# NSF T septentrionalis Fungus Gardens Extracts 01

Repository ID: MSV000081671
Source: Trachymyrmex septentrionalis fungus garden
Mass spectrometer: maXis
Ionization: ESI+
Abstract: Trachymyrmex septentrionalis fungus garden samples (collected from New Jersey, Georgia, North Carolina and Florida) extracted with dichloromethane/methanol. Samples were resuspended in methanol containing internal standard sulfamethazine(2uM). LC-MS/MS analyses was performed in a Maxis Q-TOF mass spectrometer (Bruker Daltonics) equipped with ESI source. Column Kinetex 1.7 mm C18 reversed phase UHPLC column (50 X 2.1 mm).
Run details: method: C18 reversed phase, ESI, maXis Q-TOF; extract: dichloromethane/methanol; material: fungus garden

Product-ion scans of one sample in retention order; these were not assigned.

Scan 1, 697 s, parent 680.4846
Top [over 50%] at m/z 551.3342.
High [15 to 50%] at m/z 609.4322; 607.4018; 552.3273; 496.2749; 495.2678; 431.2986; 282.2903; 248.2527; 234.1839.
Mid [4 to 15%] at m/z 678.4697; 678.4319; 664.3865; 663.4520; 429.0070; 389.2560; 327.1734; 265.2523; 252.2804; 198.0520; 197.1152; 191.1821.

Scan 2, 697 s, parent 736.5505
Top [over 50%] at m/z 719.5234.
High [15 to 50%] at m/z 734.9646; 720.5172; 693.4488; 626.6724; 615.4814; 594.3922; 593.3756; 575.5069; 337.1921; 295.1732; 184.0766.
Mid [4 to 15%] at m/z 732.7371; 602.5496; 599.5996; 599.5093; 581.3741; 577.5270; 392.2755; 343.2832; 338.0873; 263.1373.

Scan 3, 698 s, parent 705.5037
Top [over 50%] at m/z 705.5060; 580.3635; 579.3647; 453.2201.
High [15 to 50%] at m/z 454.2286; 327.0775.
Mid [4 to 15%] at m/z 687.1382; 649.4899; 642.5137; 641.5093; 589.4785; 581.3629; 545.3710; 468.2628; 455.2204; 378.1877; 376.1750; 356.0753; 299.0642; 285.0091; 252.0584; 204.0396.

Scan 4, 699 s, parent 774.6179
Top [over 50%] at m/z 707.6369; 706.6342.
High [15 to 50%] at m/z 615.5124; 579.3702; 355.0704; 354.2890.
Mid [4 to 15%] at m/z 725.5602; 716.5789; 715.5626; 681.7900; 676.5047; 616.5048; 573.5381; 533.3132; 530.3999; 513.3446; 502.3370; 486.6800; 461.4069; 461.2727; 447.3228; 356.0785.

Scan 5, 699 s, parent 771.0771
Top [over 50%] at m/z 728.4857; 727.4788.
High [15 to 50%] at m/z 769.5471; 737.4915; 730.9516; 729.4971; 715.0175; 709.6550; 707.6276; 706.6311; 705.5012; 563.3835; 484.3590; 323.2978; 311.2956; 265.2615; 184.0716.
Mid [4 to 15%] at m/z 768.7067; 741.4693; 576.5244; 505.3262; 487.3306.

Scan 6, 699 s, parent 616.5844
Top [over 50%] at m/z 616.5866.
High [15 to 50%] at m/z 614.9297; 614.4348; 583.5462; 559.5053; 546.4799; 411.3641; 380.1675; 335.1113; 287.1237; 263.2298; 258.2238; 227.1992.
Mid [4 to 15%] at m/z 452.2031.

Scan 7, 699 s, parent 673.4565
Top [over 50%] at m/z 615.4982.
Mid [4 to 15%] at m/z 671.4257; 670.5635; 627.4632; 617.4959; 616.4933; 613.5576; 593.4416; 550.5089; 532.0169; 507.2936; 505.3412; 485.2930; 475.0332; 457.2185; 432.2771; 399.2578; 353.2393; 303.1798; 268.2643; 234.1712; 210.1844.

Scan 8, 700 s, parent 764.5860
Top [over 50%] at m/z 762.5866; 706.6307; 705.5087.
High [15 to 50%] at m/z 728.5010; 727.4795; 707.6396; 706.5118; 652.0400; 646.5460; 645.5511; 645.4854; 621.4914; 606.4762; 599.4990; 581.3622; 580.3680; 579.3630; 184.0725.
Mid [4 to 15%] at m/z 761.0409; 593.3802; 479.1783; 472.9926.

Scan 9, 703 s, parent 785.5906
Top [over 50%] at m/z 727.4883; 184.0732.
High [15 to 50%] at m/z 783.8761; 783.5522; 599.5110; 575.5066; 554.8746; 389.2415.
Mid [4 to 15%] at m/z 746.5016; 743.5187; 741.5018; 734.1461; 727.5540; 659.4227; 630.1740; 576.4991; 404.1041; 387.3514; 361.2770; 323.2956; 262.0233; 239.2350.

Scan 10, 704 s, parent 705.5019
Top [over 50%] at m/z 705.5055; 580.3608; 579.3594; 453.2209.
High [15 to 50%] at m/z 702.5347; 702.4998; 356.0802; 327.0819.
Mid [4 to 15%] at m/z 703.5602; 687.4622; 641.5194; 631.9550; 551.3321; 454.2308; 452.3519; 396.0693; 364.2931; 359.0280; 299.0622; 250.0722; 223.0650; 185.1303.

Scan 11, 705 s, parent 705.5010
Top [over 50%] at m/z 705.5087; 579.3612.
High [15 to 50%] at m/z 580.3639; 453.2158; 327.0782.
Mid [4 to 15%] at m/z 703.5350; 699.0009; 687.5994; 663.4596; 661.4381; 645.5381; 581.3761; 454.2744; 454.2144; 375.3127; 363.0982; 355.0700; 331.2345; 328.0839; 303.0179; 232.1833; 227.0290.

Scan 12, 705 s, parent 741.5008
Top [over 50%] at m/z 741.4978.
Mid [4 to 15%] at m/z 739.5994; 738.6083; 721.5262; 720.5294; 620.4376; 599.5197; 594.3965; 552.9620; 319.2198; 218.1803; 195.1012; 195.0641.
Low [up to 4%] at m/z 739.4186; 739.0446; 686.4034; 615.4942; 575.4978; 544.3446; 483.0304; 327.0769; 177.1626.

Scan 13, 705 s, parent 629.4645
Top [over 50%] at m/z 629.4679.
High [15 to 50%] at m/z 627.4547; 489.3290; 489.3024; 310.3010; 300.0648; 285.1335.
Mid [4 to 15%] at m/z 627.5826; 627.4097; 627.0046; 626.5667; 600.6002; 597.4799; 490.3254; 487.3292; 459.2460; 394.2424; 327.3113; 285.0101; 281.0506; 240.0039; 225.0462.

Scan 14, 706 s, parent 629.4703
Top [over 50%] at m/z 629.4613; 489.3160.
High [15 to 50%] at m/z 325.3091; 224.0657.
Mid [4 to 15%] at m/z 627.9373; 627.4362; 626.5660; 626.4763; 621.4060; 603.3936; 586.5386; 573.5190; 559.3588; 527.2941; 459.2796; 389.2471; 371.1028; 356.0676; 355.0925; 283.0453; 269.2464; 255.1501.

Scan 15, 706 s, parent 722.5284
Top [over 50%] at m/z 705.4994; 579.3611.
High [15 to 50%] at m/z 706.5060; 580.3670; 453.2188.
Mid [4 to 15%] at m/z 720.5434; 719.7875; 719.5063; 707.5013; 667.3844; 656.4479; 594.3778; 593.3777; 584.4773; 581.3387; 561.8211; 555.4785; 454.2250; 370.1268; 327.0765; 251.0490; 205.1965.

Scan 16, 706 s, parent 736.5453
Top [over 50%] at m/z 720.5287; 719.5223.
High [15 to 50%] at m/z 721.5264; 717.5011; 594.3792; 593.3847; 579.3600; 467.2365; 454.2223; 327.0826.
Mid [4 to 15%] at m/z 722.5248; 719.8492; 636.9754; 599.4831; 597.3743; 595.3885; 580.3476; 453.2211; 397.3895; 374.9798; 363.3216; 185.1378.

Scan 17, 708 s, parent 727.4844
Top [over 50%] at m/z 727.4857.
Low [up to 4%] at m/z 725.8974; 725.4971; 706.4979; 705.4539; 685.4365; 669.9303; 636.9743; 583.4830; 582.3676; 581.3743; 580.3798; 510.9995; 454.2269; 451.3132; 444.2864; 394.8927; 363.3072; 333.2112; 311.2908; 310.3174; 187.1907.

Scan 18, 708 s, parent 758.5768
Top [over 50%] at m/z 184.0729.
High [15 to 50%] at m/z 650.4725; 621.4806; 374.2736; 297.2796.
Mid [4 to 15%] at m/z 697.4263; 689.4656; 643.5535; 607.4923; 599.5434; 574.4116; 547.3707; 495.2662; 487.3419; 484.3416; 432.3108; 408.2080; 389.2553; 347.1853; 334.1144; 303.2317; 246.0790.

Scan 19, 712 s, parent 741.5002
Top [over 50%] at m/z 741.5007.
Low [up to 4%] at m/z 739.7075; 739.5508; 739.4837; 722.5293; 721.5037; 720.5176; 689.6959; 667.1575; 629.5123; 601.2518; 599.5011; 595.3819; 594.3853; 581.3895; 580.3445; 463.2830; 461.2003; 454.2409; 391.3340; 271.1366; 211.1067.

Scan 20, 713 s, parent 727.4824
Top [over 50%] at m/z 727.4886.
Mid [4 to 15%] at m/z 725.4946; 725.0095; 711.6671; 711.5327; 707.5259; 706.5179; 671.3885; 669.9440; 603.5059; 589.5427; 584.4846; 421.1110; 315.1866; 314.1633; 312.2973; 311.2905; 265.2737; 237.1237.
Low [up to 4%] at m/z 687.4630; 332.1609; 173.1346.

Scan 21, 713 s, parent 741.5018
Top [over 50%] at m/z 741.5026.
Mid [4 to 15%] at m/z 739.5359; 720.5294.
Low [up to 4%] at m/z 721.5248; 715.5181; 683.5800; 625.4311; 603.5338; 600.5198; 599.5027; 595.3687; 594.3845; 581.3674; 487.3284; 467.2366; 453.2213; 407.2653; 328.0905; 324.2677; 271.1022; 191.0816; 184.9057.

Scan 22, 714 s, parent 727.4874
Top [over 50%] at m/z 727.4854.
High [15 to 50%] at m/z 685.4562; 211.0939.
Mid [4 to 15%] at m/z 725.5811; 724.4647; 707.1442; 693.4484; 671.5454; 644.6426; 583.4993; 561.4894; 518.3072; 426.9920; 403.2415; 394.3832; 371.1216; 341.3016; 339.1891; 310.3074; 301.2157; 284.1834; 170.1174.

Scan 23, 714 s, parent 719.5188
Top [over 50%] at m/z 719.5278; 593.3724.
High [15 to 50%] at m/z 717.5292; 717.4503; 716.0316; 706.5074; 705.5259; 661.5377; 655.4983; 594.3668; 580.3508; 579.3581; 454.2211; 453.2254; 449.2935; 327.0835; 299.2438; 291.0947.
Mid [4 to 15%] at m/z 716.7734; 593.4467; 251.0492; 217.0480.

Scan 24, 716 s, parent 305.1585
Top [over 50%] at m/z 305.1593.
High [15 to 50%] at m/z 242.2470; 227.1281.
Mid [4 to 15%] at m/z 261.9127; 245.8938; 231.0851; 217.8824; 198.1569; 194.0569; 181.1014; 177.0511.

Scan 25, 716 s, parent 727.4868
Top [over 50%] at m/z 727.4856.
Mid [4 to 15%] at m/z 724.3928; 719.5069; 685.4354; 682.4340; 625.9890; 595.1100; 586.4510; 583.4703; 579.3860; 574.3669; 562.4867; 561.4805; 545.3707; 453.2223; 442.0743; 421.3464; 355.2674; 340.2890; 318.3005; 301.2152; 266.2552.

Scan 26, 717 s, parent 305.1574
Top [over 50%] at m/z 305.1610.
Mid [4 to 15%] at m/z 303.1404; 195.1031.

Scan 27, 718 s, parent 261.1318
Top [over 50%] at m/z 261.1314.
Mid [4 to 15%] at m/z 233.1205; 168.0767.
Low [up to 4%] at m/z 259.1252; 258.1776.

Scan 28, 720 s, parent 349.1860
Top [over 50%] at m/z 349.1839.
High [15 to 50%] at m/z 231.1366.
Mid [4 to 15%] at m/z 339.6710; 264.0898; 257.2249; 238.9540; 213.1320.

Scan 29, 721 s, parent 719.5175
Top [over 50%] at m/z 719.5238; 579.3586.
High [15 to 50%] at m/z 717.4526; 717.0236; 716.5598; 716.0157; 715.5991; 715.5181; 706.5292; 705.4998; 594.3814; 593.3831; 587.4324; 580.3586; 467.4826; 461.2965; 453.2201; 313.1935.
Mid [4 to 15%] at m/z 717.5905; 602.9459; 550.3411; 461.2422.

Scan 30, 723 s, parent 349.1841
Top [over 50%] at m/z 349.1838.
Mid [4 to 15%] at m/z 346.3497; 250.1740; 209.1094; 181.0871.
Low [up to 4%] at m/z 270.1398.

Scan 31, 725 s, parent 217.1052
Top [over 50%] at m/z 217.1040.
Mid [4 to 15%] at m/z 176.1205; 175.1057; 174.0995.

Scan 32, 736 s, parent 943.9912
Top [over 50%] at m/z 943.9905.
High [15 to 50%] at m/z 937.1817; 901.8232; 899.4090; 888.5399; 822.8264; 803.3096; 758.2855; 756.9425; 683.6423; 682.6290; 674.3248; 669.0679; 617.2938; 582.8051; 575.3417; 474.7769; 405.2061; 240.1037; 232.9252; 230.8892.
Mid [4 to 15%] at m/z 735.3766.

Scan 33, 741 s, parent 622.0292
Top [over 50%] at m/z 622.0306.
High [15 to 50%] at m/z 540.0155; 458.9163; 427.6938.
Mid [4 to 15%] at m/z 597.5518; 573.7509; 547.7700; 488.8381; 482.1405; 477.9739; 475.9894; 475.6888; 443.1606; 430.2973; 415.9799; 408.9069; 406.7752; 394.9726; 382.8076; 335.1693; 189.8891; 188.9195.

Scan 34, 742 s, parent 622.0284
Top [over 50%] at m/z 622.0269.
High [15 to 50%] at m/z 540.0122; 499.9284; 455.7148.
Mid [4 to 15%] at m/z 598.2823; 558.0207; 521.6793; 514.7180; 505.7992; 477.9866; 473.8138; 449.8649; 402.8552; 393.7070; 384.7879; 359.0329; 352.9627; 331.0203; 252.0534; 250.9408; 232.9243; 214.9136.

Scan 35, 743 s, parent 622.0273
Top [over 50%] at m/z 622.0283.
High [15 to 50%] at m/z 542.6600; 477.9884; 411.7565.
Mid [4 to 15%] at m/z 565.7935; 539.9860; 536.7597; 528.7877; 505.8019; 504.8314; 491.6988; 486.6992; 470.9279; 454.2630; 415.9618; 410.4189; 375.7210; 333.9464; 331.8227; 281.0297.

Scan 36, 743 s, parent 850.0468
Top [over 50%] at m/z 807.9913.
High [15 to 50%] at m/z 809.0075; 756.9598; 657.0024; 483.8098.
Mid [4 to 15%] at m/z 827.4861; 786.5244; 767.8198; 757.6467; 734.4067; 715.2748; 714.5453; 712.6920; 707.1837; 642.6146; 608.6923; 604.6498; 603.7847; 418.8294; 359.9437; 246.8527; 227.8981.

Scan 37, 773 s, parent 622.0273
Top [over 50%] at m/z 622.0255.
Mid [4 to 15%] at m/z 606.8858; 569.9135; 560.0458; 554.3381; 541.0107; 540.0133; 538.0049; 479.3588; 470.2714; 434.9700; 432.9027; 415.9683; 413.9727; 394.9788; 393.9790; 353.9495; 309.9683; 276.9905; 276.9286; 244.8011; 221.0815.

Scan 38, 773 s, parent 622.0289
Top [over 50%] at m/z 622.0270.
High [15 to 50%] at m/z 540.0015.
Mid [4 to 15%] at m/z 558.0298; 528.1599; 482.8046; 477.9952; 472.7791; 452.2605; 417.0549; 413.9785; 396.9416; 393.9761; 389.4717; 375.8686; 362.9580; 346.9162; 340.7716; 331.9601; 325.8460; 270.9186; 269.9297; 230.0423.

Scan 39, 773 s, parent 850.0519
Top [over 50%] at m/z 807.9988.
High [15 to 50%] at m/z 808.9865; 694.6895; 635.8342; 434.8496.
Mid [4 to 15%] at m/z 829.1119; 809.9871; 808.1086; 708.7342; 695.9620; 684.8746; 673.9268; 671.6758; 618.7480; 569.8400; 554.8347; 527.8348; 393.2485; 301.9265.

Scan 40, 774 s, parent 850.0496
Top [over 50%] at m/z 808.0018.
High [15 to 50%] at m/z 808.9911; 716.9394; 359.0502.
Mid [4 to 15%] at m/z 808.2402; 808.0809; 792.0090; 717.8442; 676.6736; 641.3013; 616.7029; 608.8209; 605.7318; 590.7829; 519.1382; 499.8694; 391.8344; 378.9830.
Low [up to 4%] at m/z 686.5527.

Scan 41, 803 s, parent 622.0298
Top [over 50%] at m/z 622.0314.
Mid [4 to 15%] at m/z 594.6968; 558.0165; 541.0043; 540.0258; 487.9146; 475.9835; 467.8548; 455.9994; 450.9073; 438.9088; 424.7748; 395.4772; 393.9645; 362.8692; 354.8759; 331.9541.
Low [up to 4%] at m/z 349.9322.

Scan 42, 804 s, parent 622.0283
Top [over 50%] at m/z 622.0305.
High [15 to 50%] at m/z 539.9955.
Mid [4 to 15%] at m/z 558.0154; 552.0069; 540.9908; 538.0023; 495.0371; 494.8034; 486.9669; 482.7275; 477.9969; 472.1947; 460.7654; 430.8555; 384.0615; 373.9677; 331.9519; 308.9477; 287.9444; 267.9403; 247.1415; 230.0357.

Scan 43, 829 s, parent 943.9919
Top [over 50%] at m/z 943.9906.
Mid [4 to 15%] at m/z 922.0587; 816.6755; 800.9256; 777.8317; 759.6986; 724.7345; 721.1410; 707.3489; 697.6212; 686.8199; 668.7625; 667.7203; 635.3719; 614.1315; 575.3152; 537.8494; 520.9183; 420.8406; 378.8318; 175.0322.

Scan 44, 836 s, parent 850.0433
Top [over 50%] at m/z 808.0022.
High [15 to 50%] at m/z 689.7224; 449.9287.
Mid [4 to 15%] at m/z 816.5416; 809.9986; 809.0596; 714.8890; 705.9419; 667.7207; 663.0204; 644.8868; 638.7028; 616.7420; 605.4488; 605.1946; 603.3840; 583.0657; 578.6763; 486.0053; 475.7588.
